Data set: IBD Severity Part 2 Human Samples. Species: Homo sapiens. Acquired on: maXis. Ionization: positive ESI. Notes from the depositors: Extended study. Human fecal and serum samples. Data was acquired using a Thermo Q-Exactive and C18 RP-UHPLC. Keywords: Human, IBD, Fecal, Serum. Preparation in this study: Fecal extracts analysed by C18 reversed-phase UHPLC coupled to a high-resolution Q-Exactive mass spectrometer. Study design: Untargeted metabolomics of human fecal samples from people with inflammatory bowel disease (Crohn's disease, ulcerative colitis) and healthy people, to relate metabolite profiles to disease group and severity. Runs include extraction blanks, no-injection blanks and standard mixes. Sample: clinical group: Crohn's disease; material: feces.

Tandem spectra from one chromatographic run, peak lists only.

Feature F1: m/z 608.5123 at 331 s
{"ms2": [[525.288,7],[437.235,8],[265.164,7],[254.144,8],[232.127,12],[221.136,16],[210.117,12],[199.125,9],[190.119,8],[188.102,18],[178.116,6],[177.112,48],[175.098,6],[168.106,8],[166.089,34],[155.099,19],[146.094,28],[144.077,29],[134.090,8],[133.085,100],[131.069,6],[124.080,42],[102.067,34],[89.059,56],[87.044,10],[80.054,16],[73.064,6],[73.028,14]]}

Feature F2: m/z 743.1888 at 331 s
{"ms2": [[657.367,8],[265.165,9],[265.140,8],[254.137,11],[243.152,11],[232.128,20],[221.137,22],[212.133,7],[210.114,17],[199.127,17],[188.103,26],[178.115,8],[177.111,50],[175.086,10],[168.107,15],[166.089,32],[157.086,9],[155.098,27],[146.092,30],[144.075,15],[133.085,100],[131.071,11],[124.080,48],[117.092,8],[102.068,22],[89.060,31],[87.045,13],[80.054,7]]}

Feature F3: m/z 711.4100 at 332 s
{"ms2": [[507.265,6],[353.219,7],[276.154,10],[265.160,11],[257.815,7],[254.144,13],[245.138,7],[243.146,8],[232.128,13],[221.136,17],[210.116,23],[199.124,16],[188.104,28],[177.112,84],[175.094,9],[168.105,13],[166.090,45],[155.098,20],[146.093,13],[144.077,24],[134.089,8],[133.086,100],[124.080,36],[117.091,13],[102.067,14],[89.058,56],[87.044,9],[80.053,7]]}

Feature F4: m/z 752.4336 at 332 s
{"ms2": [[397.242,9],[309.184,7],[265.163,10],[254.146,6],[243.155,7],[232.130,7],[221.138,24],[221.115,6],[219.121,8],[210.118,11],[199.126,15],[188.102,15],[177.111,63],[175.096,8],[168.106,16],[166.090,17],[155.100,28],[146.093,27],[144.078,15],[134.086,7],[133.086,100],[131.069,6],[124.080,27],[117.090,14],[102.067,17],[89.059,48],[87.044,12],[80.053,5]]}

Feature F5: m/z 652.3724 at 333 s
{"ms2": [[652.367,5],[649.866,5],[309.186,6],[265.156,6],[254.142,17],[232.129,16],[221.139,27],[210.115,25],[199.125,7],[193.112,6],[188.102,28],[178.116,5],[177.112,59],[175.094,8],[168.107,9],[166.089,41],[155.097,18],[146.094,24],[144.076,28],[134.088,6],[133.085,100],[131.070,12],[124.080,57],[102.067,34],[89.059,68],[87.043,11],[80.054,18],[73.027,11]]}

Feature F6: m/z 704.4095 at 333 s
{"ms2": [[309.190,10],[265.139,5],[254.139,6],[243.141,5],[232.130,8],[221.138,22],[210.114,11],[193.110,5],[190.120,9],[188.101,17],[178.115,6],[177.111,54],[175.095,12],[168.105,15],[166.090,23],[155.099,13],[146.093,25],[144.075,19],[133.086,100],[131.070,5],[124.080,27],[120.080,5],[117.089,8],[102.067,17],[90.064,5],[89.059,53],[80.054,7],[73.026,8]]}

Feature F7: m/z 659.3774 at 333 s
{"ms2": [[419.225,8],[331.171,6],[283.173,7],[265.164,12],[235.794,7],[232.129,6],[221.136,22],[210.117,19],[207.784,6],[199.123,20],[190.116,7],[188.102,33],[177.112,68],[175.094,6],[168.105,12],[166.089,40],[155.099,16],[146.093,31],[144.076,35],[134.088,8],[133.086,100],[131.068,11],[124.080,50],[102.066,31],[89.059,71],[87.043,9],[80.054,21],[73.028,8]]}

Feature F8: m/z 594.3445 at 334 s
{"ms2": [[481.258,8],[437.236,7],[393.205,5],[375.196,6],[303.170,6],[254.142,11],[232.127,9],[221.136,17],[210.115,6],[190.121,5],[188.102,21],[177.111,48],[175.088,9],[168.105,6],[166.089,28],[155.100,15],[146.092,23],[144.076,29],[134.088,8],[133.086,100],[131.071,8],[124.080,40],[113.059,7],[102.066,32],[89.059,68],[87.044,13],[80.055,16],[73.028,8]]}

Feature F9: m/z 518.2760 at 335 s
{"ms2": [[496.259,4],[495.266,4],[485.277,3],[467.265,4],[466.250,3],[465.262,3],[450.266,11],[449.256,52],[433.258,5],[432.247,24],[431.246,100],[415.243,3],[414.240,22],[413.236,61],[411.219,4],[396.230,7],[395.226,24],[295.116,3],[262.251,5],[233.069,3],[188.100,3],[166.087,4],[146.093,7],[144.077,5],[137.064,3],[133.083,4],[89.060,10],[73.027,3]]}

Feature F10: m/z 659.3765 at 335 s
{"ms2": [[265.159,14],[254.143,7],[235.792,12],[232.128,13],[221.137,27],[212.134,7],[210.115,18],[199.124,9],[193.111,7],[190.115,12],[188.102,24],[177.111,86],[175.095,10],[168.105,14],[166.089,43],[155.099,17],[146.094,28],[144.076,46],[134.089,8],[133.085,100],[124.079,47],[117.091,13],[102.067,20],[90.064,7],[89.059,49],[87.043,9],[80.055,16],[73.028,9]]}

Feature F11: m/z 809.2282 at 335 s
{"ms2": [[417.290,7],[416.288,28],[415.281,100],[357.278,3],[353.220,2],[309.189,2],[254.142,4],[250.809,2],[243.152,3],[221.137,8],[210.116,3],[199.123,4],[188.104,9],[177.113,9],[166.084,4],[155.098,5],[146.096,3],[144.075,3],[133.087,9],[131.067,4],[124.080,8],[117.090,6],[102.066,4],[89.060,10],[87.044,2],[73.027,2]]}

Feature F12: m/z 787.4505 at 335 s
{"ms2": [[376.289,6],[375.292,21],[359.287,6],[358.281,19],[357.280,100],[339.267,5],[309.190,8],[275.202,4],[254.145,4],[232.131,5],[221.139,7],[210.120,4],[199.123,4],[188.104,7],[178.116,5],[177.110,11],[175.095,5],[166.088,6],[159.098,3],[155.099,7],[146.092,7],[144.076,9],[134.089,4],[133.085,26],[124.081,8],[117.088,5],[102.067,12],[89.060,13]]}

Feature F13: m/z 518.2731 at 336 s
{"ms2": [[515.353,4],[495.262,4],[477.253,5],[473.283,3],[468.276,5],[467.269,20],[465.253,4],[453.244,3],[450.260,33],[449.257,75],[448.251,6],[447.238,15],[435.236,6],[433.276,4],[432.247,24],[431.245,100],[415.255,4],[414.240,18],[413.235,64],[397.226,3],[396.227,7],[395.226,22],[199.093,3],[177.111,4],[161.063,3],[137.060,5],[89.059,17],[73.028,12]]}

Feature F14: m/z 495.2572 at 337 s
{"ms2": [[495.261,8],[468.278,7],[467.271,21],[450.259,16],[449.255,53],[437.264,24],[434.287,6],[433.250,15],[432.250,26],[431.245,87],[429.216,16],[417.258,7],[414.239,28],[413.237,100],[412.202,6],[395.223,35],[207.054,5],[189.165,6],[177.111,7],[172.071,6],[160.928,6],[142.939,8],[124.076,7],[119.085,8],[101.081,6],[100.075,16],[89.060,10],[73.027,8]]}

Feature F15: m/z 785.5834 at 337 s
{"ms2": [[391.280,2],[376.291,6],[375.290,10],[373.267,2],[359.283,4],[358.281,33],[357.278,100],[340.269,4],[339.268,12],[321.254,2],[177.112,3],[146.093,2],[135.117,3],[133.082,5],[89.057,4],[80.054,2]]}

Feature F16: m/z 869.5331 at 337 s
{"ms2": [[841.560,3],[826.528,5],[825.542,16],[824.545,55],[823.538,100],[822.514,3],[821.537,3],[805.533,5],[495.250,2],[475.230,3],[474.239,4],[473.247,5],[438.264,2],[437.263,4],[416.283,2],[166.090,4],[133.085,3],[89.060,3],[87.044,2]]}

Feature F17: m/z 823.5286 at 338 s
{"ms2": [[823.540,100],[821.524,6],[806.527,11],[805.520,13],[636.217,5],[629.391,8],[627.386,7],[467.274,5],[437.265,11],[431.250,7],[415.290,7],[396.850,5],[357.285,11],[221.142,7],[210.120,14],[199.128,6],[188.101,7],[177.112,12],[166.087,7],[146.095,15],[144.076,7],[142.098,6],[133.086,50],[124.081,14],[111.071,11],[102.069,7],[89.057,6],[87.043,5]]}

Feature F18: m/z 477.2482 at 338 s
{"ms2": [[468.267,6],[467.264,18],[451.273,6],[450.262,21],[449.254,67],[438.255,4],[437.261,7],[435.233,8],[433.262,5],[432.251,35],[431.246,80],[415.289,10],[415.245,9],[414.236,21],[413.237,100],[396.229,11],[395.227,31],[392.982,4],[319.156,5],[175.026,4],[107.087,6],[89.059,6]]}

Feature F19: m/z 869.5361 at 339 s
{"ms2": [[827.556,4],[826.560,3],[825.537,16],[824.546,44],[823.540,100],[822.526,10],[821.530,29],[819.524,3],[806.532,4],[805.540,3],[770.474,3],[561.732,3],[475.236,3],[474.240,4],[473.244,5],[467.275,3],[449.258,4],[438.263,5],[437.261,4],[415.277,10],[413.270,5],[357.273,3],[177.110,3],[146.094,4],[144.074,4],[133.085,7],[89.060,5],[87.042,3]]}

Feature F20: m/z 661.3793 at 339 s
{"ms2": [[613.336,4],[309.160,5],[294.826,4],[276.164,8],[265.161,5],[254.142,6],[250.805,6],[232.129,5],[221.139,24],[210.115,16],[199.128,4],[190.120,5],[189.106,4],[188.102,18],[177.112,51],[168.106,15],[166.089,40],[155.098,5],[146.094,31],[144.076,9],[134.089,5],[133.085,100],[124.079,27],[117.091,6],[102.067,25],[89.059,54],[80.053,6],[73.028,9]]}

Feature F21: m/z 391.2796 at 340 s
{"ms2": [[355.263,39],[337.251,21],[319.242,10],[310.260,20],[309.257,100],[227.178,18],[215.179,27],[213.163,24],[201.164,25],[199.147,39],[187.147,13],[185.132,12],[171.117,11],[161.131,18],[159.115,26],[157.101,11],[149.132,29],[147.116,30],[146.104,10],[145.100,93],[133.100,22],[121.100,14],[119.085,20],[109.100,15],[107.085,27],[105.069,16],[95.085,16],[81.069,11]]}

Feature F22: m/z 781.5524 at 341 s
{"ms2": [[497.542,2],[392.288,13],[391.283,45],[375.289,2],[374.275,28],[373.272,100],[357.272,6],[356.267,14],[355.264,59],[338.260,6],[337.253,14],[310.260,11],[309.258,31],[215.179,3],[188.103,2],[177.111,10],[175.087,3],[157.085,2],[146.092,2],[133.084,16],[124.080,5],[123.118,2],[113.058,3],[111.072,2],[102.067,2],[89.059,12],[87.043,3],[73.026,4]]}

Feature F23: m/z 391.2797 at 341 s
{"ms2": [[356.264,10],[355.260,41],[337.251,19],[310.258,19],[309.256,90],[227.176,17],[215.178,25],[213.162,26],[201.162,28],[199.147,35],[187.146,10],[185.131,15],[173.130,12],[161.131,12],[159.115,29],[149.131,32],[147.115,29],[146.104,16],[145.100,100],[135.116,11],[133.100,25],[121.100,15],[119.085,20],[109.100,17],[107.084,24],[105.069,14],[95.084,12],[81.070,9]]}

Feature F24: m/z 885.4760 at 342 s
{"ms2": [[885.484,12],[745.113,3],[565.207,5],[564.221,7],[563.215,38],[549.202,8],[548.212,11],[547.210,24],[546.210,34],[545.206,100],[530.217,4],[529.215,8],[528.202,9],[527.195,43],[502.227,3],[501.216,6],[479.211,4],[478.719,5],[478.212,6],[413.259,6],[341.278,4],[254.142,3],[188.098,4],[177.113,3],[155.097,4],[142.936,7],[133.083,4],[124.080,4]]}

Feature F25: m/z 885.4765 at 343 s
{"ms2": [[885.480,4],[564.223,12],[563.212,16],[548.226,7],[547.202,11],[546.211,21],[545.206,100],[543.199,7],[528.195,12],[527.196,25],[525.173,3],[501.230,5],[435.235,4],[366.219,4],[359.290,6],[327.965,3],[221.134,8],[201.106,4],[177.108,4],[89.058,4]]}

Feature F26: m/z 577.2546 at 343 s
{"ms2": [[531.224,20],[515.214,16],[514.215,19],[513.215,98],[496.211,14],[495.205,100],[463.250,12],[433.259,48],[416.260,12],[415.250,55],[398.244,11],[397.238,59],[276.155,11],[251.090,13],[221.136,11],[177.112,37],[174.070,17],[166.089,21],[146.090,13],[144.075,22],[137.060,11],[133.085,55],[124.080,23],[102.066,30],[89.058,50],[87.043,11],[80.053,13],[73.028,21]]}

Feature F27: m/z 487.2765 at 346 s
{"ms2": [[445.227,4],[428.206,12],[393.210,4],[377.993,4],[344.187,7],[326.181,13],[280.171,4],[163.115,11],[162.113,100],[85.028,6]]}

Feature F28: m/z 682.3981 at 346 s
{"ms2": [[657.362,6],[525.287,5],[303.179,6],[279.821,6],[265.157,7],[243.153,6],[235.791,5],[221.139,20],[210.115,22],[207.118,6],[190.123,6],[188.104,15],[177.112,59],[168.110,9],[166.090,37],[162.111,9],[155.099,15],[146.094,22],[144.075,27],[133.084,100],[131.069,9],[124.082,14],[117.090,6],[115.073,6],[102.068,19],[89.059,38],[87.044,6],[80.053,6]]}

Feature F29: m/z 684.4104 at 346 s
{"ms2": [[684.416,14],[450.234,8],[375.202,6],[265.165,10],[232.128,11],[227.086,6],[221.138,11],[188.101,16],[180.090,6],[177.113,50],[175.086,7],[166.090,38],[163.117,7],[162.110,47],[157.096,6],[146.093,22],[144.077,23],[137.064,17],[133.085,85],[131.068,6],[124.079,46],[117.091,11],[115.074,8],[102.067,46],[89.059,100],[87.042,13],[80.054,20],[73.064,8]]}

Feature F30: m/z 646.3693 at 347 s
{"ms2": [[644.012,27],[626.348,7],[393.209,5],[276.153,6],[254.139,6],[232.125,13],[222.146,5],[221.137,16],[210.115,32],[207.785,5],[201.114,5],[199.122,6],[193.111,6],[190.120,11],[188.101,22],[177.111,64],[168.106,14],[166.089,31],[155.097,12],[146.092,40],[144.077,25],[137.058,5],[133.086,100],[124.081,37],[102.066,47],[89.059,44],[87.044,7],[73.028,13]]}

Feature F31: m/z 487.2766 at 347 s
{"ms2": [[446.229,7],[428.206,13],[344.194,6],[326.173,7],[206.932,6],[179.067,6],[177.115,8],[162.112,100],[158.093,5],[133.083,10]]}

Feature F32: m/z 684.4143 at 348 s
{"ms2": [[507.278,12],[481.261,11],[437.194,30],[393.203,13],[303.167,9],[235.789,13],[232.131,10],[221.138,10],[210.120,20],[188.102,17],[177.111,33],[175.092,10],[166.091,37],[164.089,10],[162.114,45],[155.100,30],[146.093,32],[144.077,46],[134.090,9],[133.085,100],[131.071,16],[124.080,46],[102.068,32],[90.063,9],[89.059,68],[87.045,11],[80.054,17],[73.029,22]]}

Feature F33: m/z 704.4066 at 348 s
{"ms2": [[644.008,10],[614.336,9],[474.256,10],[333.180,17],[298.168,8],[279.818,14],[265.160,15],[243.147,12],[221.134,13],[210.115,10],[193.109,9],[188.101,13],[177.111,76],[175.093,12],[168.106,31],[166.090,43],[155.102,15],[149.084,9],[146.093,26],[144.077,35],[133.085,100],[124.082,20],[111.071,11],[102.067,38],[90.063,12],[89.059,53],[87.045,22],[73.027,9]]}

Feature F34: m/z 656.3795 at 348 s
{"ms2": [[283.168,8],[276.153,8],[265.166,15],[254.142,24],[236.118,8],[235.796,10],[232.127,14],[221.137,17],[219.117,11],[210.119,16],[188.103,23],[178.116,9],[177.111,75],[175.098,9],[168.109,18],[166.089,37],[155.098,26],[146.094,35],[144.076,25],[142.091,8],[133.085,100],[124.080,70],[117.090,15],[102.067,47],[89.059,43],[87.043,19],[80.055,11],[73.030,11]]}

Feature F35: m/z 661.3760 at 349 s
{"ms2": [[437.232,7],[415.248,8],[280.159,10],[254.143,7],[235.793,17],[232.128,17],[221.139,29],[219.116,8],[212.130,9],[210.115,17],[199.129,10],[190.122,10],[188.102,27],[177.111,36],[175.089,11],[168.106,9],[166.090,48],[155.099,18],[146.092,18],[144.078,41],[133.086,100],[124.080,34],[117.091,13],[102.066,46],[89.059,38],[87.044,14],[80.054,15],[73.064,8]]}

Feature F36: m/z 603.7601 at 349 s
{"ms2": [[569.307,5],[371.225,8],[235.791,9],[232.131,18],[221.136,13],[219.119,7],[210.115,10],[203.100,5],[199.125,9],[191.769,17],[190.116,6],[188.103,30],[177.113,63],[175.097,8],[168.106,21],[166.089,27],[159.097,6],[155.099,15],[146.094,20],[144.076,26],[133.085,100],[124.080,40],[111.073,9],[102.067,23],[90.063,6],[89.059,47],[80.053,13],[73.028,14]]}

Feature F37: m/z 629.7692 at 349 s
{"ms2": [[622.026,5],[569.312,5],[525.284,5],[419.226,7],[309.184,8],[265.159,14],[254.140,7],[232.129,9],[221.137,12],[210.115,18],[199.124,7],[199.097,8],[190.117,8],[188.102,28],[177.113,56],[168.107,22],[166.090,38],[155.100,15],[146.092,25],[144.077,33],[133.085,100],[124.080,25],[117.091,8],[102.067,37],[90.063,6],[89.059,66],[87.043,8],[80.055,12]]}

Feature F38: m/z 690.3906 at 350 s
{"ms2": [[481.258,7],[309.185,10],[265.145,17],[254.142,7],[238.129,7],[237.156,7],[232.130,19],[221.137,28],[219.125,8],[210.116,17],[208.129,7],[199.123,9],[191.771,6],[190.123,9],[188.104,19],[177.112,51],[175.096,8],[168.105,12],[166.089,28],[155.099,20],[146.093,15],[144.077,25],[133.085,100],[124.081,30],[113.057,10],[102.066,28],[89.059,61],[73.028,13]]}

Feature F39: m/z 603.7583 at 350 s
{"ms2": [[569.313,8],[507.276,7],[481.258,9],[435.229,7],[393.209,7],[279.821,7],[265.159,8],[254.138,13],[235.799,8],[232.129,15],[221.137,28],[210.115,20],[199.125,17],[188.103,26],[177.112,95],[168.107,16],[166.088,50],[155.100,23],[146.092,47],[144.076,48],[134.090,13],[133.086,100],[124.080,64],[102.067,46],[89.059,73],[87.044,12],[80.054,18],[73.028,16]]}

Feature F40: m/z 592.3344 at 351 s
{"ms2": [[569.313,7],[481.259,8],[393.215,8],[277.099,8],[251.081,7],[221.137,11],[210.112,11],[207.050,9],[199.095,9],[189.042,9],[188.101,10],[177.111,21],[168.108,11],[166.087,21],[162.112,14],[146.094,12],[144.077,36],[137.061,7],[134.089,9],[133.085,100],[124.080,44],[115.075,12],[111.072,9],[102.067,35],[89.059,67],[87.044,23],[80.055,8],[73.027,24]]}

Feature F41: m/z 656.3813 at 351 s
{"ms2": [[515.276,9],[409.885,8],[309.192,12],[265.148,11],[254.142,10],[235.792,8],[232.127,13],[231.117,8],[221.137,28],[210.116,23],[207.787,9],[199.123,15],[188.103,37],[177.112,73],[168.106,9],[166.090,43],[155.100,15],[146.093,29],[144.076,31],[134.091,8],[133.085,100],[124.080,37],[117.092,12],[102.067,45],[89.059,66],[87.043,17],[80.054,13],[73.027,9]]}

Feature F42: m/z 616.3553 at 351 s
{"ms2": [[613.339,12],[525.286,7],[405.205,5],[393.211,6],[276.151,8],[265.163,6],[254.143,10],[243.142,5],[232.132,7],[221.136,18],[210.116,10],[199.124,6],[188.104,20],[177.111,50],[168.105,6],[166.090,21],[155.098,18],[146.093,32],[144.075,15],[137.065,5],[134.090,5],[133.085,100],[131.070,9],[124.080,38],[102.067,29],[89.059,47],[87.045,7],[80.054,10]]}

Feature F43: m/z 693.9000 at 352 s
{"ms2": [[692.377,6],[437.236,6],[393.214,8],[350.177,7],[309.184,6],[254.143,8],[243.155,6],[243.116,6],[232.130,12],[221.120,13],[219.125,7],[210.118,15],[203.101,8],[188.105,22],[177.111,52],[175.092,11],[166.088,31],[161.118,8],[155.100,25],[146.094,12],[144.076,41],[134.087,7],[133.085,100],[124.081,19],[117.088,8],[102.067,17],[89.059,44],[80.054,7]]}

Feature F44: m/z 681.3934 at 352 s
{"ms2": [[276.155,13],[254.148,7],[243.153,10],[235.793,8],[232.131,8],[221.136,27],[212.135,7],[210.115,13],[205.117,8],[199.126,29],[190.121,16],[188.103,47],[186.117,9],[178.116,8],[177.111,67],[175.096,18],[169.108,7],[166.090,28],[155.099,21],[146.091,9],[144.076,23],[133.085,100],[131.068,8],[124.079,33],[113.057,12],[102.068,21],[89.059,65],[87.045,16]]}

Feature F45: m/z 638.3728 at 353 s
{"ms2": [[309.181,8],[265.144,9],[259.890,6],[254.139,7],[243.151,9],[232.128,14],[222.804,6],[221.137,11],[219.114,6],[210.116,15],[193.111,7],[192.098,9],[190.118,7],[188.101,13],[177.111,46],[168.105,12],[166.088,21],[155.098,10],[146.092,24],[144.077,21],[133.085,100],[124.081,31],[117.091,7],[102.067,38],[89.059,54],[87.044,6],[80.053,9],[73.027,8]]}

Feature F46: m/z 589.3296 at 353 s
{"ms2": [[507.281,10],[331.172,9],[305.158,9],[265.145,22],[254.143,24],[232.128,36],[221.139,18],[210.118,21],[199.125,11],[193.110,9],[188.101,18],[178.115,8],[177.112,55],[175.096,15],[166.089,52],[155.097,24],[146.092,24],[144.076,54],[134.088,8],[133.085,100],[124.080,71],[113.061,9],[111.071,11],[102.067,27],[89.059,92],[87.045,21],[80.052,14],[73.029,8]]}

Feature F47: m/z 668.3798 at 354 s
{"ms2": [[591.350,7],[288.171,7],[265.171,10],[265.142,11],[254.144,7],[250.812,8],[232.127,11],[222.133,8],[221.136,14],[219.121,7],[210.114,27],[199.126,8],[190.120,13],[188.104,39],[177.112,73],[175.096,12],[168.106,18],[166.088,38],[155.099,22],[146.092,28],[144.077,16],[133.085,100],[124.080,43],[117.093,15],[102.066,34],[89.059,60],[80.055,13],[73.028,8]]}

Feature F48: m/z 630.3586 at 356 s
{"ms2": [[437.235,10],[415.251,7],[283.180,8],[265.162,12],[254.150,7],[249.119,8],[232.132,12],[221.137,20],[210.114,14],[199.125,8],[195.123,7],[190.121,20],[188.102,33],[178.115,7],[177.112,64],[168.106,22],[166.090,19],[155.098,11],[146.095,27],[144.077,27],[137.065,10],[133.085,100],[131.070,7],[124.080,52],[117.091,16],[102.066,30],[89.059,45],[87.044,12]]}

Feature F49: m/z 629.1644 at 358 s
{"ms2": [[569.318,9],[540.996,7],[419.223,7],[349.182,8],[283.174,11],[254.140,23],[236.132,7],[232.125,13],[221.139,17],[210.113,24],[206.776,7],[188.103,26],[177.112,85],[175.095,13],[168.106,31],[166.089,55],[155.099,16],[146.093,47],[144.076,33],[133.086,100],[131.072,11],[124.079,41],[102.067,44],[90.063,8],[89.059,59],[80.053,9],[73.028,15],[58.042,8]]}

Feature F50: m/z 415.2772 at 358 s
{"ms2": [[415.280,100],[413.237,14],[396.227,9],[395.221,8],[358.287,7],[357.275,22],[339.265,3],[301.215,4],[275.200,4],[247.167,8],[235.169,4],[221.152,8],[215.178,3],[209.151,3],[203.174,4],[201.166,3],[175.147,5],[163.147,4],[161.130,14],[149.132,6],[147.115,7],[135.115,6],[109.100,4],[107.085,6],[105.070,7],[95.084,4],[93.069,5],[81.072,5]]}

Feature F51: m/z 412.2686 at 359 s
{"ms2": [[395.225,9],[359.281,3],[358.281,29],[357.278,100],[339.272,4],[321.254,3],[263.197,2],[261.185,2],[247.169,6],[243.211,7],[221.153,7],[215.176,6],[203.179,5],[195.136,5],[181.120,3],[163.147,3],[161.132,7],[149.131,7],[147.115,5],[135.116,5],[121.100,3],[109.101,2],[107.085,2],[95.084,4],[81.069,2]]}
